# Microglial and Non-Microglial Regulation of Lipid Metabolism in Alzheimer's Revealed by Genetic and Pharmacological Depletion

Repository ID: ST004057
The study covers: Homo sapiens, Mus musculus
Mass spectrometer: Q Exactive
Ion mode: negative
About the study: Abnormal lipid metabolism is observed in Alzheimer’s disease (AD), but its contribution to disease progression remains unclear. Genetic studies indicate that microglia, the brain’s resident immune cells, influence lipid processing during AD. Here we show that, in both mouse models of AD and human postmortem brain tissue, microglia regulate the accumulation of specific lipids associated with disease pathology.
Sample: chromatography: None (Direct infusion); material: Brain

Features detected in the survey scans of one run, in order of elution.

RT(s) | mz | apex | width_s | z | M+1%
95 | 833.502 | 4.7e4 | 3 | - | -
95 | 911.463 | 4.3e4 | 4 | - | -
95 | 858.655 | 4.1e4 | 5 | - | -
96 | 893.616 | 5.9e4 | 6 | - | -
96 | 500.325 | 4.1e4 | 4 | - | -
97 | 573.482 | 4.8e4 | 5 | - | -
97 | 936.915 | 4.7e4 | 6 | - | -
97 | 848.562 | 4.2e4 | 3 | - | -
97 | 674.582 | 3.3e4 | 5 | - | -
98 | 868.946 | 5.8e4 | 14 | - | -
98 | 702.541 | 4.5e4 | 5 | - | -
98 | 778.533 | 4.2e4 | 15 | - | -
99 | 780.408 | 5.6e4 | 14 | - | -
99 | 698.619 | 4.3e4 | 6 | - | -
99 | 872.516 | 5.7e4 | 3 | - | -
100 | 921.925 | 5.8e4 | 9 | - | -
100 | 501.279 | 5.7e4 | 4 | - | -
100 | 814.719 | 5.2e4 | 7 | - | -
100 | 768.455 | 4.2e4 | 7 | - | -
102 | 545.318 | 5.7e4 | 6 | - | -
102 | 746.408 | 5.7e4 | 15 | - | -
102 | 758.676 | 5.2e4 | 10 | - | -
102 | 513.441 | 5.2e4 | 9 | - | -
102 | 783.529 | 4.8e4 | 14 | - | -
102 | 824.527 | 4.4e4 | 12 | - | -
103 | 770.932 | 6.0e4 | 9 | - | -
103 | 754.512 | 5.5e4 | 6 | - | -
103 | 718.534 | 5.3e4 | 3 | - | -
103 | 833.518 | 5.0e4 | 9 | - | -
103 | 884.470 | 4.0e4 | 4 | - | -
103 | 916.506 | 5.9e4 | 4 | - | -
103 | 655.504 | 5.6e4 | 12 | - | -
103 | 889.668 | 5.3e4 | 8 | - | -
104 | 809.562 | 4.4e4 | 5 | - | -
104 | 822.478 | 4.0e4 | 5 | - | -
105 | 876.482 | 5.2e4 | 7 | - | -
105 | 886.441 | 5.0e4 | 33 | - | -
106 | 872.516 | 5.2e4 | 8 | - | -
106 | 776.496 | 5.2e4 | 3 | - | -
106 | 802.492 | 5.1e4 | 5 | - | -
106 | 818.578 | 5.1e4 | 6 | - | -
107 | 805.471 | 5.8e4 | 17 | - | -
107 | 820.639 | 4.8e4 | 6 | - | -
109 | 594.960 | 4.4e4 | 7 | - | -
110 | 759.470 | 5.1e4 | 5 | - | -
110 | 923.608 | 4.8e4 | 14 | - | -
110 | 772.582 | 4.3e4 | 6 | - | -
110 | 747.432 | 4.3e4 | 7 | - | -
111 | 809.588 | 5.9e4 | 18 | - | -
111 | 824.526 | 5.8e4 | 3 | - | -
111 | 821.465 | 5.7e4 | 15 | - | -
111 | 783.568 | 5.2e4 | 10 | - | -
111 | 685.587 | 4.6e4 | 9 | - | -
112 | 718.530 | 5.9e4 | 7 | - | -
113 | 806.499 | 5.5e4 | 8 | - | -
114 | 655.504 | 4.9e4 | 5 | - | -
114 | 729.632 | 4.9e4 | 7 | - | -
114 | 898.505 | 4.8e4 | 6 | - | -
114 | 810.595 | 4.8e4 | 11 | - | -
115 | 820.539 | 5.6e4 | 6 | - | -
115 | 754.512 | 4.2e4 | 4 | - | -
115 | 870.618 | 5.3e4 | 6 | - | -
115 | 802.493 | 4.9e4 | 6 | - | -
115 | 873.593 | 4.5e4 | 5 | - | -
115 | 605.470 | 4.4e4 | 4 | - | -
115 | 845.606 | 4.1e4 | 8 | - | -
115 | 756.660 | 3.7e4 | 5 | - | -
115 | 952.927 | 3.6e4 | 6 | - | -
116 | 701.601 | 4.6e4 | 7 | - | -
116 | 890.680 | 3.5e4 | 4 | - | -
116 | 675.938 | 4.8e4 | 5 | - | -
116 | 746.408 | 3.8e4 | 5 | - | -
117 | 856.495 | 4.5e4 | 5 | - | -
118 | 916.506 | 5.1e4 | 9 | - | -
118 | 919.596 | 5.0e4 | 4 | - | -
118 | 788.940 | 4.0e4 | 4 | - | -
118 | 672.567 | 4.0e4 | 4 | - | -
118 | 876.482 | 5.1e4 | 17 | - | -
119 | 724.429 | 5.0e4 | 6 | - | -
119 | 820.602 | 4.4e4 | 4 | - | -
119 | 604.513 | 4.1e4 | 5 | - | -
119 | 908.920 | 4.7e4 | 4 | - | -
121 | 545.318 | 5.9e4 | 13 | - | -
121 | 893.617 | 5.7e4 | 12 | - | -
121 | 775.931 | 5.5e4 | 5 | - | -
121 | 847.502 | 5.4e4 | 5 | - | -
121 | 718.525 | 4.9e4 | 3 | - | -
121 | 833.516 | 4.6e4 | 7 | - | -
121 | 783.568 | 4.5e4 | 16 | - | -
123 | 872.634 | 5.0e4 | 17 | - | -
123 | 729.631 | 3.4e4 | 4 | - | -
123 | 898.505 | 5.3e4 | 5 | - | -
123 | 874.649 | 4.4e4 | 7 | - | -
123 | 568.265 | 4.3e4 | 5 | - | -
124 | 781.513 | 5.1e4 | 5 | - | -
124 | 824.351 | 3.6e4 | 3 | - | -
125 | 823.540 | 5.2e4 | 15 | - | -
125 | 753.559 | 4.6e4 | 5 | - | -
126 | 590.470 | 5.3e4 | 10 | - | -
126 | 760.582 | 5.9e4 | 6 | - | -
